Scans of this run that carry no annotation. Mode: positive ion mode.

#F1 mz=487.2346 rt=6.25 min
        m/z  norm. int.
   470.2617           5
   445.2471           6
   444.2500          26
   443.2433         100
   413.2704           6
   359.1491          13
   292.1280           5
   291.1228          28
   217.0315           9
   184.0739           7

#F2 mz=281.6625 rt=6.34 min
        m/z  norm. int.
   240.1001          21
   228.9487           5
   216.9677           7
   190.9630           7
   184.0732          39
   167.0372           5
   150.0260          20
   150.0001           5
   149.0227         100
   124.9983          10

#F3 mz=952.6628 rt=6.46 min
        m/z  norm. int.
   548.3583           5
   547.3527          26
   546.3502         100
   524.3690           5
   489.2883           2
   488.2802          14
   487.2794          43
   184.0723           4
   146.9815           3
   104.1069          25

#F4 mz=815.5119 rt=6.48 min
        m/z  norm. int.
   815.5128         100
   811.5233           1
   443.2475           1
   341.3040           1
   291.2311           1
   186.0752           1
   185.0741           2
   184.0719          33
   177.1109           1
   125.0011           1

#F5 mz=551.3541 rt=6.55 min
        m/z  norm. int.
   551.3529         100
   465.2419           1
   425.2188           1
   287.1413           1
   199.0939           1
   188.0629           1
   185.0770           2
   184.0722          25
   124.9984           1
   104.1072           3

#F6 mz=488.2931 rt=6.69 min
        m/z  norm. int.
   488.2964         100
   486.2903           4
   470.2959           4
   431.2869           5
   413.2747           5
   217.0671           5
   184.0710           9
   161.1384           7
   149.0957           6
    95.0786           4

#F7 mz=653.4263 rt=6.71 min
        m/z  norm. int.
   653.4211         100
   650.4242           3
   479.3492           2
   472.3040           2
   364.2798           2
   217.0238           5
   199.0162           2
   186.0686           2
   185.0754           6
   184.0717          74

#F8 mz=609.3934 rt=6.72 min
        m/z  norm. int.
   609.3961         100
   607.3943           2
   494.2842           2
   399.3159           2
   341.3050           2
   247.0982           3
   217.0845           2
   184.0726          10
   167.0695          11
   151.0678           2

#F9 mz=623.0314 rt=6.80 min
        m/z  norm. int.
   623.0295         100
   558.0184          26
   540.0067          88
   477.9919          49
   475.9926          25
   455.9835          22
   415.9713          20
   413.9792          17
   331.9542          15
   184.0717          60

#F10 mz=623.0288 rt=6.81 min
        m/z  norm. int.
   623.0301          96
   558.0167          38
   540.0027         100
   477.9902          34
   475.9950          25
   455.9825          23
   413.9819          17
   393.9677          30
   331.9527          19
   184.0736          32

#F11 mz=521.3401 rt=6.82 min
        m/z  norm. int.
   521.3409          23
   506.3518           2
   341.3041           3
   258.1071           2
   185.0778           5
   184.0725         100
   124.9981           4
   104.1062          11

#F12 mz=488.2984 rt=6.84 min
        m/z  norm. int.
   488.2952         100
   486.3152           5
   470.2747          11
   431.2318           5
   413.2376           5
   305.1972           5
   255.2186           5
   196.0586           5
   184.0756           9
   133.0921           3

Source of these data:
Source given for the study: animalia
Instrument: maXis
Preparation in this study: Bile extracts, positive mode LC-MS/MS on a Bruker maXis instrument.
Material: bile
Method: positive mode LC-MS/MS, maXis
Data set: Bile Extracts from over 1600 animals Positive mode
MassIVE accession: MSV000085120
